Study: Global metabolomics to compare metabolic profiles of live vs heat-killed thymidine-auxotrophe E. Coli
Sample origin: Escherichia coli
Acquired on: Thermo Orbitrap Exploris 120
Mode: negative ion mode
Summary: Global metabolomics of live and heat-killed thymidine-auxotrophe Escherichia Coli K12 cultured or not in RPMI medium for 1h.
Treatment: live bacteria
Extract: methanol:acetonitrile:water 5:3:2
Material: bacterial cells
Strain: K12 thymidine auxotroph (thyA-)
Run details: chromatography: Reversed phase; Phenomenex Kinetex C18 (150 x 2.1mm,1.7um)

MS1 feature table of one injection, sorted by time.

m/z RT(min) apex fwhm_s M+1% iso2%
81.847 2.29 2.2e5 11 - -
586.531 2.29 1.7e5 4 - -
493.170 2.29 1.6e5 2 - -
715.512 2.29 1.6e5 4 - -
123.902 2.30 6.0e5 8 - -
128.010 2.30 4.7e5 6 - -
227.202 2.30 2.2e5 5 - -
112.999 2.30 2.1e5 8 - -
136.863 2.30 1.4e5 2 - -
437.128 2.30 6.6e5 3 - -
703.596 2.30 5.5e5 4 - -
413.084 2.30 5.1e5 2 - -
199.170 2.30 4.9e5 3 - -
415.080 2.30 2.4e5 2 - -
662.477 2.30 1.3e5 2 - -
419.169 2.31 3.6e5 7 - -
519.258 2.31 3.3e5 4 - -
134.866 2.31 1.9e5 2 - -
135.971 2.31 1.3e5 4 - -
703.600 2.31 5.9e5 9 - -
444.262 2.31 4.9e5 26 - -
753.648 2.31 4.8e5 5 - -
726.589 2.31 4.4e5 8 - -
618.477 2.31 3.8e5 1 - -
755.655 2.31 2.4e5 10 - -
724.622 2.31 2.1e5 7 - -
742.539 2.31 2.0e5 4 - -
719.565 2.31 1.8e5 5 - -
177.913 2.31 1.6e5 4 - -
185.028 2.32 3.9e5 1 - -
561.356 2.32 3.9e5 6 - -
91.317 2.32 2.7e5 2 - -
727.632 2.32 2.1e5 18 - -
758.527 2.32 1.7e5 6 - -
94.981 2.32 1.6e5 5 - -
72.993 2.32 1.5e5 6 - -
134.897 2.32 2.4e5 2 - -
99.926 2.32 2.3e5 4 - -
146.997 2.32 1.8e5 2 - -
425.071 2.32 5.1e5 1 - -
604.959 2.32 3.7e5 2 - -
137.941 2.32 3.5e5 6 - -
380.248 2.32 3.1e5 6 - -
519.240 2.32 2.5e5 5 - -
591.334 2.32 2.3e5 4 - -
187.098 2.32 1.7e5 4 - -
129.056 2.32 1.7e5 4 - -
132.954 2.32 1.1e5 2 - -
297.153 2.33 6.9e5 32 - -
728.595 2.33 4.6e5 17 - -
701.540 2.33 2.9e5 12 - -
340.203 2.33 2.6e5 4 - -
612.386 2.33 2.5e5 11 - -
499.250 2.33 2.2e5 2 - -
756.554 2.33 1.4e5 4 - -
201.958 2.33 1.3e5 3 - -
91.816 2.33 1.3e5 5 - -
399.252 2.33 6.6e5 17 - -
365.249 2.33 5.8e5 4 - -
702.508 2.33 3.6e5 9 - -
725.585 2.33 3.5e5 2 - -
730.539 2.33 2.5e5 14 - -
619.480 2.33 2.5e5 3 - -
555.858 2.33 2.2e5 4 - -
467.276 2.33 2.1e5 3 - -
110.976 2.33 2.1e5 12 - -
581.187 2.33 1.9e5 2 - -
779.571 2.33 1.8e5 5 - -
426.188 2.34 5.5e5 3 - -
471.264 2.34 4.7e5 4 - -
284.268 2.34 2.6e5 2 - -
720.568 2.34 1.7e5 5 - -
346.171 2.34 1.6e5 4 - -
591.343 2.34 1.5e5 4 - -
80.974 2.34 1.1e5 2 - -
761.498 2.34 3.6e5 1 - -
524.218 2.34 2.4e5 11 - -
509.386 2.34 2.3e5 5 - -
473.270 2.34 1.9e5 2 - -
381.241 2.35 3.8e5 14 - -
135.945 2.35 5.8e5 16 - -
171.103 2.35 3.0e5 3 - -
315.254 2.35 1.8e5 6 - -
93.021 2.36 3.2e5 9 - -
721.612 2.36 2.5e5 9 - -
248.582 2.36 2.2e5 14 - -
581.372 2.36 2.0e5 2 - -
650.521 2.36 1.5e5 4 - -
128.035 2.36 1.4e5 2 - -
736.485 2.37 3.8e5 4 - -
681.543 2.37 2.6e5 3 - -
690.499 2.37 1.7e5 2 - -
660.381 2.37 1.5e5 2 - -
68.996 2.37 1.3e5 3 - -
227.202 2.37 1.1e5 2 - -
178.067 2.37 1.1e5 2 - -
97.328 2.37 3.9e5 2 - -
382.263 2.37 3.1e5 6 - -
205.160 2.37 3.1e5 1 - -
469.292 2.37 2.8e5 1 - -
134.897 2.37 2.6e5 3 - -
236.096 2.37 2.1e5 25 - -
412.170 2.37 1.8e5 4 - -
311.981 2.37 1.4e5 4 - -
411.288 2.37 1.2e5 1 - -
240.077 2.37 1.1e5 3 - -
91.317 2.37 3.1e5 3 - -
749.634 2.37 2.2e5 4 - -
390.330 2.37 2.1e5 4 - -
728.523 2.37 1.9e5 2 - -
394.299 2.37 1.9e5 5 - -
559.308 2.37 1.7e5 5 - -
834.579 2.37 1.3e5 5 - -
410.294 2.37 9.5e4 3 - -
299.259 2.38 6.2e5 2 22 -
398.258 2.38 3.6e5 9 - -
213.186 2.38 3.4e5 3 - -
509.385 2.38 3.0e5 3 - -
251.096 2.38 2.6e5 10 - -
335.236 2.38 2.4e5 2 - -
673.563 2.38 2.2e5 4 - -
369.241 2.38 2.2e5 15 - -
417.208 2.38 2.2e5 15 - -
689.581 2.38 2.0e5 10 - -
543.482 2.38 1.9e5 2 - -
305.191 2.38 1.5e5 3 - -
85.294 2.38 1.4e5 13 - -
467.276 2.38 1.3e5 3 - -
505.375 2.38 3.7e5 2 - -
307.205 2.38 3.2e5 3 - -
448.239 2.38 2.6e5 7 - -
372.304 2.38 2.4e5 3 - -
667.314 2.38 2.2e5 8 - -
737.517 2.38 1.7e5 6 - -
341.044 2.38 1.4e5 2 - -
93.824 2.38 1.2e5 3 - -
118.927 2.39 5.4e5 16 - -
383.257 2.39 5.0e5 16 - -
76.829 2.39 4.5e5 2 - -
97.328 2.39 3.8e5 8 - -
341.160 2.39 3.1e5 7 - -
389.287 2.39 3.0e5 3 - -
561.356 2.39 2.8e5 4 71 -
618.484 2.39 2.8e5 6 - -
521.387 2.39 1.8e5 2 - -
343.182 2.39 1.6e5 2 - -
551.158 2.39 1.3e5 3 - -
703.511 2.39 1.2e5 2 - -
297.244 2.39 3.8e5 5 - -
492.192 2.39 2.2e5 15 - -
554.349 2.39 2.1e5 5 - -
330.292 2.39 1.8e5 8 - -
461.349 2.39 1.6e5 2 - -
281.249 2.39 1.4e5 3 - -
625.213 2.39 1.4e5 3 - -
79.719 2.40 3.7e5 1 - -
91.317 2.40 3.1e5 1 - -
134.897 2.40 2.4e5 3 - -
352.201 2.40 1.7e5 2 - -
147.959 2.40 1.7e5 3 - -
662.477 2.40 1.5e5 2 - -
79.831 2.40 1.5e5 1 - -
126.905 2.40 1.3e5 2 - -
365.277 2.40 6.6e5 16 - -
779.571 2.40 1.4e5 3 - -
93.001 2.40 8.7e4 3 - -
132.868 2.41 4.6e5 31 - -
337.143 2.41 3.2e5 1 - -
564.250 2.41 3.1e5 18 - -
555.858 2.41 2.1e5 3 - -
128.035 2.41 1.8e5 3 - -
400.255 2.41 1.6e5 12 - -
566.247 2.41 1.5e5 15 - -
103.040 2.41 1.5e5 2 - -
426.188 2.41 3.7e5 2 - -
134.866 2.41 2.1e5 18 - -
500.234 2.41 3.9e5 1 - -
341.161 2.41 3.0e5 3 - -
469.293 2.41 2.3e5 11 - -
134.897 2.41 2.1e5 4 - -
127.341 2.41 1.8e5 7 - -
411.288 2.41 1.6e5 9 - -
704.592 2.41 1.5e5 10 - -
369.268 2.42 6.8e5 2 - -
114.935 2.42 5.3e5 2 - -
82.293 2.42 1.3e5 9 - -
248.080 2.42 6.6e5 16 - -
459.255 2.42 5.3e5 17 - -
91.317 2.42 3.7e5 4 - -
380.247 2.42 2.0e5 5 - -
202.970 2.42 1.5e5 5 - -
489.266 2.42 1.5e5 2 - -
773.534 2.42 1.3e5 3 - -
681.544 2.43 4.3e5 2 - -
418.344 2.43 2.3e5 9 - -
758.527 2.43 2.2e5 10 - -
333.220 2.43 2.0e5 2 - -
821.647 2.43 1.8e5 7 - -
581.372 2.43 1.7e5 3 - -
393.312 2.43 1.4e5 5 - -
838.554 2.43 1.3e5 3 - -
403.145 2.43 1.3e5 3 - -
759.509 2.43 1.3e5 2 - -
285.083 2.43 1.2e5 2 - -
796.588 2.43 1.0e5 2 - -
517.261 2.43 6.2e5 15 38 -
601.355 2.43 5.6e5 11 - -
665.316 2.43 4.3e5 16 54 -
675.480 2.43 4.0e5 4 - -
443.222 2.43 3.2e5 9 - -
727.592 2.43 3.2e5 9 - -
369.301 2.43 2.3e5 2 - -
593.259 2.43 2.3e5 9 - -
393.223 2.43 1.5e5 2 - -
624.217 2.43 1.3e5 5 - -
493.188 2.44 3.9e5 10 - -
723.578 2.44 2.8e5 18 - -
225.186 2.44 2.5e5 2 - -
165.019 2.44 2.4e5 13 - -
615.360 2.44 2.2e5 1 - -
545.264 2.44 2.0e5 4 - -
581.187 2.44 1.7e5 9 - -
110.811 2.44 1.6e5 16 - -
127.341 2.44 1.6e5 3 - -
719.565 2.44 1.5e5 5 - -
677.448 2.44 1.4e5 4 - -
337.019 2.44 1.3e5 2 - -
94.981 2.44 1.2e5 2 - -
491.191 2.44 6.8e5 22 - -
724.582 2.44 3.6e5 7 - -
338.237 2.44 1.9e5 8 - -
629.368 2.44 1.8e5 4 - -
756.553 2.44 1.6e5 10 - -
503.227 2.44 1.3e5 2 - -
402.144 2.45 3.0e5 4 - -
551.158 2.45 2.0e5 4 - -
340.203 2.45 1.8e5 20 - -
460.258 2.45 1.5e5 3 - -
437.305 2.45 1.3e5 2 - -
118.016 2.45 1.0e5 2 - -
612.332 2.45 9.7e4 3 - -
377.300 2.45 5.5e5 4 - -
565.245 2.45 3.6e5 22 - -
443.268 2.45 2.1e5 7 - -
80.002 2.45 1.9e5 16 - -
147.019 2.45 1.6e5 2 - -
423.252 2.45 1.3e5 8 - -
674.477 2.46 7.1e5 15 - -
679.455 2.46 4.0e5 1 31 -
591.333 2.46 3.2e5 5 31 -
587.356 2.46 2.7e5 6 - -
501.229 2.46 2.4e5 2 - -
734.435 2.46 1.8e5 5 - -
99.926 2.46 1.8e5 2 - -
136.863 2.46 1.7e5 8 - -
521.397 2.46 1.7e5 6 - -
135.971 2.46 1.6e5 11 - -
299.202 2.46 1.6e5 1 - -
573.323 2.46 1.5e5 2 - -
690.499 2.46 1.4e5 5 - -
311.981 2.46 1.4e5 5 - -
845.637 2.46 1.1e5 2 - -
754.550 2.46 9.6e4 2 - -
97.579 2.46 9.0e4 4 - -
721.572 2.46 2.9e5 2 - -
377.086 2.46 2.6e5 10 - -
603.352 2.46 2.5e5 6 - -
171.832 2.46 2.2e5 2 - -
724.622 2.46 1.5e5 5 - -
561.858 2.46 1.4e5 1 - -
103.040 2.46 1.3e5 2 - -
661.359 2.46 1.0e5 3 - -
389.296 2.46 4.5e5 8 - -
649.304 2.46 2.8e5 14 - -
202.076 2.46 1.4e5 2 - -
580.359 2.46 9.3e4 3 - -
389.293 2.47 6.3e5 12 - -
613.560 2.47 1.7e5 6 - -
101.024 2.47 1.0e5 8 - -
94.925 2.47 3.8e5 7 - -
422.150 2.47 1.3e5 6 - -
750.638 2.47 1.1e5 4 - -
91.317 2.48 3.8e5 1 - -
78.386 2.48 1.2e5 2 - -
791.403 2.48 1.1e5 2 - -
763.513 2.48 6.4e5 2 - -
339.231 2.48 3.6e5 18 - -
134.897 2.48 3.1e5 2 - -
285.244 2.48 2.4e5 2 - -
91.816 2.48 1.6e5 3 - -
363.249 2.48 1.5e5 3 - -
368.249 2.48 1.4e5 10 - -
779.571 2.48 1.3e5 1 - -
396.296 2.48 1.0e5 2 - -
389.326 2.49 5.5e5 7 - -
365.285 2.49 3.7e5 8 - -
169.834 2.49 3.5e5 6 - -
509.385 2.49 3.3e5 2 - -
278.054 2.49 1.7e5 5 - -
65.482 2.49 1.5e5 14 - -
471.274 2.49 2.9e5 14 - -
737.516 2.49 2.6e5 3 - -
506.208 2.49 1.8e5 9 - -
693.544 2.49 1.8e5 4 - -
721.612 2.49 1.7e5 3 - -
662.477 2.49 1.6e5 8 - -
561.356 2.49 1.5e5 8 - -
444.227 2.49 8.6e4 2 - -
789.529 2.50 6.1e5 1 47 -
112.999 2.50 1.8e5 7 - -
717.471 2.50 6.4e5 3 - -
338.237 2.50 2.1e5 4 - -
187.098 2.50 1.3e5 5 - -
409.262 2.50 1.1e5 2 - -
136.026 2.50 1.0e5 2 - -
367.246 2.50 6.8e5 32 - -
91.317 2.50 3.7e5 2 - -
537.383 2.50 3.4e5 11 - -
213.186 2.50 3.1e5 3 - -
419.133 2.50 2.1e5 11 - -
353.031 2.50 2.1e5 9 - -
661.376 2.50 2.0e5 9 - -
389.288 2.50 2.0e5 3 - -
389.273 2.50 1.6e5 1 - -
341.044 2.50 1.5e5 5 - -
227.202 2.50 1.4e5 4 - -
419.169 2.50 1.4e5 4 - -
715.512 2.50 1.3e5 8 - -
509.261 2.50 1.2e5 3 - -
298.156 2.50 1.1e5 1 - -
75.617 2.50 1.1e5 4 - -
489.265 2.50 8.6e4 2 - -
167.837 2.51 4.3e5 39 - -
497.093 2.51 4.1e5 2 - -
409.291 2.51 3.8e5 15 - -
575.175 2.51 2.5e5 2 - -
499.090 2.51 2.1e5 2 - -
701.540 2.51 2.1e5 5 - -
728.523 2.51 1.9e5 6 - -
713.426 2.51 1.8e5 8 - -
365.288 2.51 1.8e5 1 - -
91.816 2.51 1.6e5 4 - -
796.587 2.51 1.5e5 4 - -
719.565 2.51 1.4e5 4 - -
625.213 2.51 1.1e5 4 - -
286.969 2.51 1.1e5 2 - -
551.131 2.51 6.9e5 2 35 49
83.025 2.51 3.1e5 2 - -
743.487 2.51 2.5e5 2 - -
763.419 2.51 2.2e5 1 - -
177.913 2.51 2.2e5 9 - -
752.644 2.51 1.7e5 6 - -
725.498 2.51 1.3e5 4 - -
103.040 2.51 1.2e5 3 - -
569.368 2.52 2.2e5 4 - -
309.174 2.52 1.3e5 8 - -
461.349 2.52 1.1e5 2 - -
138.890 2.52 1.1e5 4 - -
97.328 2.52 2.3e5 2 - -
429.245 2.52 1.1e5 1 - -
134.897 2.53 1.8e5 2 - -
749.634 2.53 1.7e5 4 - -
311.982 2.53 1.3e5 3 - -
353.200 2.53 1.1e5 3 - -
836.547 2.53 1.0e5 3 - -
681.552 2.53 6.0e5 11 - -
537.394 2.53 3.2e5 4 - -
523.341 2.53 2.6e5 11 - -
135.042 2.53 2.2e5 9 - -
171.832 2.53 2.2e5 5 - -
112.015 2.53 2.0e5 4 - -
555.858 2.53 1.8e5 3 - -
673.563 2.53 1.0e5 2 - -
634.445 2.54 2.0e5 7 - -
110.976 2.54 1.9e5 3 - -
513.303 2.54 1.5e5 2 - -
162.866 2.54 1.3e5 3 - -
380.248 2.54 1.1e5 2 - -
422.151 2.54 9.9e4 2 - -
393.312 2.54 9.7e4 2 - -
443.226 2.54 2.6e5 2 - -
366.217 2.54 1.6e5 2 - -
166.994 2.54 1.4e5 2 - -
455.268 2.54 1.2e5 2 - -
145.027 2.54 1.1e5 2 - -
780.573 2.54 8.8e4 2 - -
395.293 2.55 4.7e5 56 - -
433.167 2.55 1.7e5 4 - -
834.579 2.55 1.5e5 9 - -
405.286 2.55 1.2e5 2 - -
473.270 2.55 1.2e5 4 - -
92.928 2.55 5.3e5 11 - -
682.547 2.55 3.0e5 3 - -
309.174 2.55 9.3e4 1 - -
299.259 2.55 8.5e4 2 - -
747.519 2.56 5.1e5 6 - -
545.238 2.56 3.3e5 6 - -
753.548 2.56 2.6e5 4 - -
602.357 2.56 2.3e5 2 - -
752.590 2.56 1.2e5 5 - -
